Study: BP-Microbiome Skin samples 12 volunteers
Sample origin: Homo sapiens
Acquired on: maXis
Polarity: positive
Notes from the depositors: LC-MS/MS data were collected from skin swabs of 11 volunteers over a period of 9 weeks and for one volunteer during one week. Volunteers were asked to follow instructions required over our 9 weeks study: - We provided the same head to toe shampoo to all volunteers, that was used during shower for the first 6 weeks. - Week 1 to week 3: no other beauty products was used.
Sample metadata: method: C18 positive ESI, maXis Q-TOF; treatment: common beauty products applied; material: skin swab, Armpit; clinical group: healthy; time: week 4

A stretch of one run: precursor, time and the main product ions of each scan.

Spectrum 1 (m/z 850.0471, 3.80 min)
167.075 33
170.069 35
212.912 31
256.936 31
338.072 34
367.133 36
370.787 34
399.999 33
465.226 34
535.221 32
634.216 39
656.047 34
675.986 43
724.715 40
792.172 33
808.002 100
808.997 58
850.058 43

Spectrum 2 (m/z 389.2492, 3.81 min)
111.040 34
140.904 22
149.021 27
190.065 27
191.067 27
192.096 27
217.089 21
235.103 23
247.100 22
264.194 25
277.098 27
302.102 21
307.089 25
339.114 22
369.128 39
371.177 24
384.102 25
389.249 100

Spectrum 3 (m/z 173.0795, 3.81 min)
127.104 24
130.073 31
130.965 24
133.965 31
150.018 32
155.106 23
173.077 100

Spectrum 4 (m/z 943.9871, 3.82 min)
199.104 24
233.074 18
233.117 21
253.089 24
287.090 22
298.128 21
327.124 19
335.107 16
339.349 22
365.204 22
452.051 16
465.205 18
519.858 16
661.087 21
793.259 17
819.854 18
895.881 18
943.985 100

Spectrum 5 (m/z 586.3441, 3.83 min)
87.042 34
107.069 29
151.099 27
171.022 25
173.082 32
175.073 26
192.088 28
205.027 26
213.966 26
217.103 42
227.065 29
246.123 26
261.134 55
262.130 28
294.112 27
415.169 28
515.155 25
586.342 100

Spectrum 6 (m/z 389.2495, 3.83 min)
88.072 31
125.095 36
148.036 36
162.065 38
182.053 34
190.104 40
215.145 30
256.216 35
258.992 33
260.081 32
275.073 44
330.187 33
359.909 33
370.098 30
371.235 39
387.132 38
387.237 38
389.247 100

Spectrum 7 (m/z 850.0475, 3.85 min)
205.050 16
239.178 17
255.063 16
263.271 17
266.932 15
267.991 15
317.938 15
391.210 15
524.951 15
543.969 27
563.963 17
646.793 17
673.865 15
704.032 16
808.000 100
809.000 25
809.068 18
850.050 30

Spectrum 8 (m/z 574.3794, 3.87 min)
87.042 12
103.075 34
133.083 26
147.101 30
177.109 15
181.086 17
211.112 14
217.144 13
235.173 15
297.126 16
302.907 21
362.213 15
377.292 13
474.885 17
489.182 13
549.172 13
549.708 15
574.379 100

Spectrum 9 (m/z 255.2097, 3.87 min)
117.090 39
129.066 31
133.106 43
159.125 48
163.081 36
177.109 39
181.158 35
185.135 38
193.982 42
195.139 46
199.147 33
213.164 64
216.115 34
222.117 47
222.992 43
228.094 50
239.149 100
255.208 98

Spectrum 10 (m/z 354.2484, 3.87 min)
81.031 28
103.074 84
104.075 34
107.085 27
137.061 28
147.102 52
149.131 26
158.979 32
159.120 44
180.047 27
203.124 28
208.983 29
227.176 32
252.040 30
255.213 100
256.210 54
293.185 25
354.251 57

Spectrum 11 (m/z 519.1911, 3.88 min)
150.967 14
164.921 15
202.892 18
209.152 14
243.151 14
250.914 14
251.173 15
255.212 16
283.076 15
293.172 16
330.209 15
377.087 21
415.197 16
427.483 16
451.493 15
477.162 19
498.494 16
519.190 100

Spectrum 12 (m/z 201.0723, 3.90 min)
91.052 21
111.115 38
124.112 36
141.051 35
143.107 18
158.051 52
177.968 34
179.032 52
184.132 39
184.208 19
201.073 100

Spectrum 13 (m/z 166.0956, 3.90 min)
82.027 49
84.959 64
108.044 64
119.088 19
120.079 59
124.083 59
125.987 100
139.110 55
149.080 28
156.966 25
166.096 87

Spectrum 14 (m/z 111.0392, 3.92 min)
79.018 75
87.008 82
93.022 19
97.029 100

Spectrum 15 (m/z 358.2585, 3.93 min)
86.095 12
95.084 12
99.082 10
133.099 10
135.119 10
151.147 12
163.068 9
184.074 9
237.113 9
258.116 9
259.123 9
262.031 10
298.152 10
312.254 10
327.660 9
337.199 14
356.247 30
358.258 100

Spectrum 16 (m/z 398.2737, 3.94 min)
104.079 23
107.087 25
117.092 19
131.102 19
147.100 30
150.148 28
199.065 17
213.051 18
213.130 23
217.142 17
269.014 21
295.156 22
299.234 21
311.187 20
313.083 19
329.198 23
351.217 17
398.272 100

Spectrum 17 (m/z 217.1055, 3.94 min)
105.071 18
119.981 26
137.133 13
157.120 19
158.156 23
159.986 18
174.989 17
189.072 17
200.923 25
201.109 17
203.136 11
217.107 100

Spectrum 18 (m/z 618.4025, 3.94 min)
98.922 29
133.090 23
175.023 29
208.130 22
245.132 33
302.116 23
321.033 20
329.970 23
342.962 18
430.922 27
440.127 24
457.090 26
459.925 22
473.110 18
490.207 27
507.263 19
577.512 21
618.405 100

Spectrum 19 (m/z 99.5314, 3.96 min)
97.027 81
98.019 100

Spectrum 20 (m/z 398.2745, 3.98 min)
102.912 21
103.075 48
116.011 15
124.037 14
125.093 14
147.108 31
183.066 16
193.150 15
199.093 16
211.042 16
235.152 18
336.160 16
339.214 16
364.210 14
372.236 16
396.129 14
396.259 14
398.274 100

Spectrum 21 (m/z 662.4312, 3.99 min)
93.080 30
115.073 28
157.085 29
167.106 32
211.132 30
216.010 28
216.141 29
292.937 26
324.895 25
335.089 25
348.221 24
385.144 26
393.912 29
463.282 29
489.297 30
627.128 29
660.235 25
662.432 100

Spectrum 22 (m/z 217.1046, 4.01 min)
111.050 30
129.052 17
135.118 14
164.906 20
171.009 20
173.079 16
181.126 16
183.106 22
191.007 18
217.104 100

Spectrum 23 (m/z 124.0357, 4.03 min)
93.022 100
113.037 83
124.039 75

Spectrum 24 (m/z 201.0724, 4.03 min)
82.946 65
83.087 100
114.053 28
117.933 49
133.930 47
155.103 70
158.974 69
159.115 54
159.966 64
180.020 82
183.146 62

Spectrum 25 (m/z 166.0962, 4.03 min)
76.009 32
84.959 80
98.001 39
108.050 45
120.082 100
124.083 24
125.986 40
131.050 42
133.090 35
142.023 25
148.084 27
150.092 40
151.097 28
166.098 40

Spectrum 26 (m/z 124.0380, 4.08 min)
106.076 42
107.071 48
124.038 100

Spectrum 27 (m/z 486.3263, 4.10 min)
103.075 44
111.934 16
121.105 19
125.113 16
134.972 19
142.939 18
147.100 45
155.068 35
180.894 19
191.127 19
253.196 31
263.087 16
392.257 18
407.120 17
413.134 17
424.259 19
443.138 38
486.326 100

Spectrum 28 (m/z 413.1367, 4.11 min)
87.058 22
120.090 21
142.938 100
184.124 23
197.132 29
214.170 28
220.066 24
225.167 22
243.067 23
253.191 49
254.198 49
257.224 48
266.049 28
271.207 42
287.107 23
339.213 22
352.162 26
411.228 23

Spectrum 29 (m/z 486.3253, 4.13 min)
147.100 41
172.938 40
191.130 43
205.112 38
222.915 41
236.150 39
325.151 49
411.104 38
429.268 42
431.231 41
441.993 46
443.145 59
443.193 43
443.813 51
450.501 44
452.275 42
468.297 41
486.320 100

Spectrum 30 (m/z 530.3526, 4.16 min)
103.078 42
109.065 16
133.086 19
146.062 18
146.095 21
147.101 15
154.933 24
183.128 14
219.164 13
260.970 15
271.108 14
304.092 13
309.202 16
327.171 15
425.128 20
443.135 58
507.185 15
530.353 100

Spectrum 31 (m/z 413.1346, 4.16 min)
95.087 22
106.073 24
121.097 26
133.103 27
142.939 100
142.969 32
158.103 25
160.119 48
171.121 21
213.162 21
214.171 21
254.197 66
304.896 24
352.159 24
353.168 26
370.170 21
411.158 30
413.132 33

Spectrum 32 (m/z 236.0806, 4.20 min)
125.102 12
145.018 15
155.069 24
155.093 19
156.078 16
157.187 15
159.035 10
163.034 14
167.001 13
172.056 16
173.087 13
174.054 12
181.038 13
192.055 16
219.100 12
229.072 15
230.973 15
236.082 100

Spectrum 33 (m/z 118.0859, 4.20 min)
112.977 19
118.087 100

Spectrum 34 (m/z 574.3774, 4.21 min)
79.996 30
103.013 23
103.075 24
104.081 23
133.083 24
158.907 30
161.092 20
203.062 24
207.182 22
210.116 21
316.250 21
456.185 20
465.784 27
485.001 21
516.035 24
517.165 20
557.341 22
574.377 100

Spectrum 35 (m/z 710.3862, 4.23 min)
131.084 11
204.083 12
222.844 16
233.134 32
235.134 14
259.876 13
268.972 10
278.068 11
278.189 100
279.194 9
297.160 14
337.195 9
338.909 9
451.248 12
455.183 11
593.878 11
672.024 10
689.205 12

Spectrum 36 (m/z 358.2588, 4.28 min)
113.064 20
137.133 16
141.086 16
162.113 17
163.071 20
181.118 23
193.067 18
239.215 14
256.224 14
258.030 14
274.121 14
288.916 19
289.186 19
299.179 19
300.108 21
311.222 15
323.181 17
358.256 100

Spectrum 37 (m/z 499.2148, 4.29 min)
124.081 12
132.094 17
142.939 24
162.065 12
183.136 16
203.102 15
229.107 14
245.055 18
267.110 11
268.105 17
294.347 12
301.156 11
326.133 14
461.239 12
465.257 11
497.235 13
497.270 13
499.214 100

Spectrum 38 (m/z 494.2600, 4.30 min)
125.035 38
140.066 32
141.072 32
155.071 30
173.077 39
173.103 33
213.965 32
217.111 45
326.104 29
335.224 38
391.187 35
429.145 36
445.178 30
477.234 100
478.230 46
478.258 33
479.196 30
481.013 30

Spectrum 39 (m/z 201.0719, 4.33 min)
85.065 63
95.083 47
141.089 54
144.001 63
155.976 49
163.140 18
176.150 22
176.969 49
177.975 60
178.055 54
180.018 59
201.072 100

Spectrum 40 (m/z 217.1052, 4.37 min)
124.161 24
148.981 11
156.078 12
157.130 14
165.164 18
174.114 19
174.994 21
188.141 17
195.042 26
199.102 3
212.993 19
217.103 100

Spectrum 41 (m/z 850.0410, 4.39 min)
167.078 18
235.976 18
245.727 23
262.936 17
283.234 18
301.247 16
480.006 19
675.993 33
678.259 17
679.227 20
749.025 18
753.007 16
753.765 23
773.336 17
788.290 18
808.001 100
809.002 22
810.001 20

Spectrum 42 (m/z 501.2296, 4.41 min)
121.042 3
140.113 3
164.920 3
167.137 3
184.000 2
193.067 3
215.177 3
223.176 2
252.902 3
265.146 3
326.236 3
367.182 3
383.048 3
419.217 3
464.283 11
467.291 3
499.218 3
501.230 100

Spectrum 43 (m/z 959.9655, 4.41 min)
167.073 50
176.063 37
200.189 36
283.247 36
384.142 36
419.233 45
491.211 34
493.019 38
525.206 37
536.772 47
569.994 34
628.811 40
692.727 36
766.436 36
770.205 39
853.008 35
957.988 62
959.963 100

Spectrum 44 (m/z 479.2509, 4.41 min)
90.974 40
129.093 49
133.092 41
141.093 45
142.967 38
151.016 46
155.067 38
157.083 38
195.100 44
201.113 100
205.016 38
217.107 82
240.224 43
261.131 59
308.947 40
320.243 42
387.234 40
435.220 40

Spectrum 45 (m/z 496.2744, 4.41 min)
111.052 28
117.086 37
124.150 36
156.075 42
157.086 82
181.153 35
201.107 100
209.115 37
217.124 35
246.850 38
263.144 33
335.185 30
387.214 29
390.185 31
433.201 61
436.901 37
454.209 42
464.277 32

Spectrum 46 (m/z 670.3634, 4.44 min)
89.056 60
124.083 65
140.073 57
155.073 71
173.087 51
192.791 50
217.109 64
241.032 48
261.124 60
305.160 50
389.171 55
390.829 49
477.214 60
477.244 79
512.816 50
635.388 52
667.420 50
670.364 100

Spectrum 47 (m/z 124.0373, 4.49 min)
123.076 21
123.093 25
123.119 19
123.935 22
124.036 17
124.061 6
124.085 100

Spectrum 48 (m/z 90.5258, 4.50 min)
79.019 54
79.519 39
81.524 46
88.021 100
90.524 34

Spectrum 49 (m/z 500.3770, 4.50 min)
117.091 36
118.095 25
133.097 23
149.097 21
164.918 22
175.130 43
176.137 51
177.118 21
190.833 20
215.178 21
271.190 22
301.087 21
340.093 29
442.010 25
463.167 20
465.265 37
483.344 100
500.373 53

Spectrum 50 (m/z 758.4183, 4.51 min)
117.086 34
133.106 49
156.073 33
161.059 34
177.112 34
352.022 34
361.174 34
361.347 36
369.132 37
384.808 41
388.267 32
431.673 34
441.121 33
503.237 38
507.030 34
593.142 32
655.264 34
758.417 100

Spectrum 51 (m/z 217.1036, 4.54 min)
83.020 15
105.042 19
107.083 11
153.097 14
159.032 13
161.041 9
174.083 24
174.101 12
178.079 16
188.130 13
201.118 18
217.105 100

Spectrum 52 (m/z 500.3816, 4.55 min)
117.089 56
142.860 48
175.136 40
195.105 47
215.180 38
225.108 36
227.081 35
261.115 37
284.097 35
291.215 87
293.172 35
296.952 36
348.974 48
351.176 36
462.286 45
482.276 36
483.351 100
500.377 79

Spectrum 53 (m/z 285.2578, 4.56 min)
105.073 36
109.101 59
135.116 40
161.135 43
162.136 46
168.005 38
177.107 35
177.167 33
186.992 46
187.185 47
203.176 35
215.181 38
239.150 41
244.138 43
263.884 36
267.182 39
268.138 43
285.258 100

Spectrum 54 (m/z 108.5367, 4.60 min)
87.006 58
88.633 4
98.513 100

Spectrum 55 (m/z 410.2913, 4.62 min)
82.942 15
85.030 15
99.086 15
101.063 14
109.100 16
125.097 18
140.117 15
153.097 17
173.154 16
203.181 15
209.092 20
213.051 17
267.175 14
277.151 18
311.103 16
320.208 14
339.140 16
410.286 100

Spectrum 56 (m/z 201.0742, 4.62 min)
87.031 38
97.991 23
136.041 31
141.051 22
143.105 23
144.003 24
159.966 21
165.123 19
177.978 43
180.015 27
183.098 20
201.074 100

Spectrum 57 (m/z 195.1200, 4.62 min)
89.060 67
133.085 83
135.046 65
136.076 100
139.053 69
150.033 20
151.067 60
154.967 57
176.977 49
177.083 40
177.112 68

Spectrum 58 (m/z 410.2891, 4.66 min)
81.068 5
94.078 5
99.098 5
107.091 5
136.088 5
144.098 12
165.130 5
191.193 5
203.179 7
229.191 5
232.926 4
250.179 5
265.106 5
274.171 6
311.218 5
352.219 5
390.868 4
410.289 100

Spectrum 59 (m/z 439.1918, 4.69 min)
103.075 21
116.068 18
129.059 19
140.959 16
173.155 15
202.915 15
252.921 17
263.106 20
265.171 18
281.033 17
283.237 15
302.046 16
319.273 14
336.947 16
379.206 17
383.030 15
437.249 18
439.193 100

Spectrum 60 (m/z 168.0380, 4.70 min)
84.960 81
151.097 37
168.038 100

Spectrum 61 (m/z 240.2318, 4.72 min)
95.085 8
143.998 11
151.099 5
155.976 9
170.064 10
178.089 8
181.084 7
183.020 5
183.103 8
185.129 8
195.123 14
223.114 8
223.179 13
238.118 5
240.232 100

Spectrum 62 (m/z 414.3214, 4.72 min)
90.978 18
133.097 16
135.108 17
143.105 16
161.137 20
181.166 20
203.139 14
205.184 15
205.249 16
225.191 15
268.278 17
283.240 17
286.115 22
320.328 15
395.290 21
412.277 15
412.304 31
414.318 100

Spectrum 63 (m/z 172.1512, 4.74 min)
100.072 19
102.012 37
114.096 28
128.107 100
139.112 29
140.108 21
142.122 69
143.117 29
150.967 28
168.142 32
170.151 44
172.152 89

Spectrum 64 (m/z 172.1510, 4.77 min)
104.066 14
112.961 20
114.092 63
117.084 5
121.099 20
122.090 17
125.106 27
128.107 48
140.108 31
142.122 26
143.124 23
150.870 12
153.090 26
154.125 12
156.137 28
157.118 19
158.046 34
172.153 100

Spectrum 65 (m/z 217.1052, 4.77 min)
97.999 23
136.083 20
140.864 38
140.982 22
178.116 25
185.151 25
217.102 100

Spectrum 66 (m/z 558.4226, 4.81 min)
99.080 21
115.075 19
117.090 30
175.110 17
175.135 38
225.114 23
260.014 21
292.216 17
325.078 16
351.224 18
365.245 17
365.277 15
523.282 23
533.223 16
541.399 25
542.383 22
556.314 19
558.420 100

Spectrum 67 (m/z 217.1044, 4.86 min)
128.847 6
139.107 13
169.989 17
174.106 12
175.086 20
176.995 13
182.026 15
189.124 16
194.986 12
201.149 14
217.103 100

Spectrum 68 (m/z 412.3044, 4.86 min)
100.851 16
125.100 13
129.053 18
138.096 15
173.158 14
177.165 18
189.121 14
191.178 21
205.204 22
209.080 16
216.045 21
231.097 15
301.028 23
339.045 14
346.283 15
354.963 23
394.252 15
412.303 100

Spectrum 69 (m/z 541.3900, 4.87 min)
75.068 39
117.091 100
175.992 39
177.109 41
197.085 41
242.182 42
243.166 59
268.952 37
275.169 50
291.194 48
340.970 39
410.899 43
424.484 40
498.490 66
507.493 41
507.554 37
508.006 42
510.010 74

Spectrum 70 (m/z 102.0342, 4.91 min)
79.027 79
88.024 100
89.022 89

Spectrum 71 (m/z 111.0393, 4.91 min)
84.959 89
87.005 89
99.009 100

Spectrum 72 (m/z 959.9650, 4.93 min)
176.071 48
275.925 30
284.097 30
338.262 30
343.194 32
365.243 32
387.007 32
461.120 27
649.223 27
658.372 29
670.042 31
671.269 37
675.642 32
750.593 36
772.187 27
789.971 32
957.999 78
959.966 100

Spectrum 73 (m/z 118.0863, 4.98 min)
117.159 3
118.030 9
118.064 12
118.087 100
118.118 13

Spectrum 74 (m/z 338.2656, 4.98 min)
99.078 37
109.100 32
117.092 38
151.141 32
171.017 45
171.077 26
192.849 40
229.175 67
246.008 28
279.140 23
295.115 35
297.154 33
303.146 28
303.223 26
315.117 34
321.319 22
336.294 27
338.270 100
